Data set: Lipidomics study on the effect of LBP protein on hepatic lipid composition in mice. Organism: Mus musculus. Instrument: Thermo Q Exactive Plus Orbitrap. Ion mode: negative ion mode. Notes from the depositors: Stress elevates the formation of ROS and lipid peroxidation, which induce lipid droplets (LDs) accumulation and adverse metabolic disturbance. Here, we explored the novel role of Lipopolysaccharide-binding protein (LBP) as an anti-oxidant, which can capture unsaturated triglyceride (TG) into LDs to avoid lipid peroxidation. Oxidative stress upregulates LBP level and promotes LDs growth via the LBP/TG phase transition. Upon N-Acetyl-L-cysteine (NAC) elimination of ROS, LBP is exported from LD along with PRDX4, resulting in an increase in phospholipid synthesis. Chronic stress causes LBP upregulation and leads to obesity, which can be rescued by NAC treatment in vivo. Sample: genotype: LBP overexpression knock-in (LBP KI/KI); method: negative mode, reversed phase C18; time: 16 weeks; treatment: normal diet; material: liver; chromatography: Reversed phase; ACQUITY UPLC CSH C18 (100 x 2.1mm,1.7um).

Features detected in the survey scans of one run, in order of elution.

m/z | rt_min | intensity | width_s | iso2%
472.9136 | 20.71 | 7.2e4 | 26 | -
936.7785 | 20.71 | 6.5e4 | 12 | -
846.7995 | 20.71 | 5.7e4 | 16 | -
214.1432 | 20.71 | 4.2e4 | 11 | -
390.8892 | 20.73 | 2.6e5 | 25 | -
526.8648 | 20.73 | 2.6e5 | 22 | -
708.8236 | 20.73 | 1.7e5 | 21 | -
864.7815 | 20.73 | 1.0e5 | 23 | -
886.7736 | 20.73 | 1.0e5 | 22 | -
848.8072 | 20.73 | 9.6e4 | 12 | -
944.7435 | 20.73 | 9.3e4 | 25 | -
814.7830 | 20.73 | 8.6e4 | 25 | -
742.8459 | 20.73 | 7.9e4 | 16 | -
855.8285 | 20.73 | 7.8e4 | 16 | -
314.9304 | 20.73 | 7.4e4 | 16 | -
655.8272 | 20.73 | 7.4e4 | 31 | -
746.7969 | 20.73 | 7.3e4 | 15 | -
954.7610 | 20.73 | 7.3e4 | 12 | -
755.8531 | 20.73 | 6.7e4 | 16 | -
271.1171 | 20.73 | 6.4e4 | 11 | -
924.7544 | 20.73 | 6.2e4 | 22 | -
880.7546 | 20.73 | 6.1e4 | 14 | -
732.8144 | 20.73 | 6.1e4 | 12 | -
496.9462 | 20.73 | 5.7e4 | 30 | -
553.8262 | 20.73 | 5.3e4 | 36 | -
360.9719 | 20.73 | 4.8e4 | 19 | -
460.8800 | 20.73 | 4.1e4 | 65 | -
702.8739 | 20.75 | 1.8e5 | 23 | -
363.9401 | 20.75 | 1.2e5 | 34 | -
624.8644 | 20.75 | 1.2e5 | 21 | -
844.7990 | 20.75 | 1.2e5 | 15 | -
818.7874 | 20.75 | 1.1e5 | 22 | -
996.7572 | 20.75 | 9.0e4 | 18 | -
676.8737 | 20.75 | 8.5e4 | 25 | -
447.9062 | 20.75 | 7.7e4 | 34 | -
736.8272 | 20.75 | 7.2e4 | 26 | -
610.8244 | 20.75 | 7.1e4 | 15 | -
673.8602 | 20.75 | 7.0e4 | 10 | -
464.8765 | 20.75 | 6.9e4 | 37 | -
741.8138 | 20.75 | 6.7e4 | 14 | -
296.9487 | 20.75 | 6.2e4 | 29 | -
689.8005 | 20.75 | 5.9e4 | 15 | -
744.8606 | 20.75 | 5.6e4 | 16 | -
469.8949 | 20.75 | 5.6e4 | 11 | -
608.8884 | 20.75 | 5.5e4 | 23 | -
516.8937 | 20.75 | 3.8e4 | 10 | -
594.8523 | 20.77 | 2.3e5 | 18 | -
395.8909 | 20.77 | 1.8e5 | 27 | -
682.8111 | 20.77 | 1.4e5 | 23 | -
396.8890 | 20.77 | 1.3e5 | 34 | -
860.7754 | 20.77 | 1.1e5 | 26 | -
876.7536 | 20.77 | 9.6e4 | 18 | -
264.9326 | 20.77 | 9.5e4 | 33 | -
808.7665 | 20.77 | 7.8e4 | 32 | -
604.8068 | 20.77 | 7.0e4 | 33 | -
812.7687 | 20.77 | 7.0e4 | 15 | -
800.8083 | 20.77 | 5.9e4 | 5 | -
217.1060 | 20.77 | 4.7e4 | 7 | -
486.3487 | 20.77 | 4.7e4 | 34 | -
341.1065 | 20.77 | 4.1e4 | 19 | -
712.8336 | 20.80 | 1.6e5 | 27 | -
928.7706 | 20.80 | 9.8e4 | 18 | -
364.9360 | 20.80 | 9.3e4 | 37 | -
678.8108 | 20.80 | 8.5e4 | 11 | -
932.7685 | 20.82 | 7.0e4 | 25 | -
484.8673 | 20.82 | 6.4e4 | 29 | -
754.8201 | 20.82 | 5.9e4 | 25 | -
492.6137 | 20.82 | 5.4e4 | 21 | -
392.8930 | 20.84 | 1.6e5 | 26 | -
410.8620 | 20.84 | 1.4e5 | 26 | -
750.7989 | 20.84 | 1.3e5 | 18 | -
572.8490 | 20.84 | 1.2e5 | 33 | -
608.8060 | 20.84 | 1.1e5 | 22 | -
404.9264 | 20.84 | 1.1e5 | 31 | -
744.7800 | 20.84 | 9.2e4 | 21 | -
770.7952 | 20.84 | 8.0e4 | 30 | -
411.8786 | 20.84 | 7.4e4 | 23 | -
519.8521 | 20.84 | 6.5e4 | 42 | -
600.8519 | 20.84 | 6.2e4 | 33 | -
542.8371 | 20.84 | 4.8e4 | 15 | -
500.9105 | 20.84 | 4.4e4 | 10 | -
228.1587 | 20.84 | 4.1e4 | 51 | -
425.8626 | 20.84 | 3.7e4 | 18 | -
322.9020 | 20.87 | 2.6e5 | 34 | -
384.8590 | 20.87 | 1.6e5 | 49 | -
640.8363 | 20.87 | 1.6e5 | 15 | -
614.8236 | 20.87 | 1.4e5 | 23 | -
556.8759 | 20.87 | 1.3e5 | 33 | -
504.8618 | 20.87 | 1.0e5 | 47 | -
515.8928 | 20.87 | 9.8e4 | 32 | -
780.8208 | 20.87 | 9.6e4 | 33 | -
656.8141 | 20.87 | 9.6e4 | 44 | -
393.8912 | 20.87 | 9.6e4 | 44 | -
336.9393 | 20.87 | 8.9e4 | 33 | -
478.8486 | 20.87 | 8.6e4 | 27 | -
628.8698 | 20.87 | 8.3e4 | 26 | -
740.7803 | 20.87 | 8.2e4 | 19 | -
536.8190 | 20.87 | 7.9e4 | 26 | -
488.8894 | 20.87 | 7.6e4 | 34 | -
301.5455 | 20.87 | 6.6e4 | 14 | -
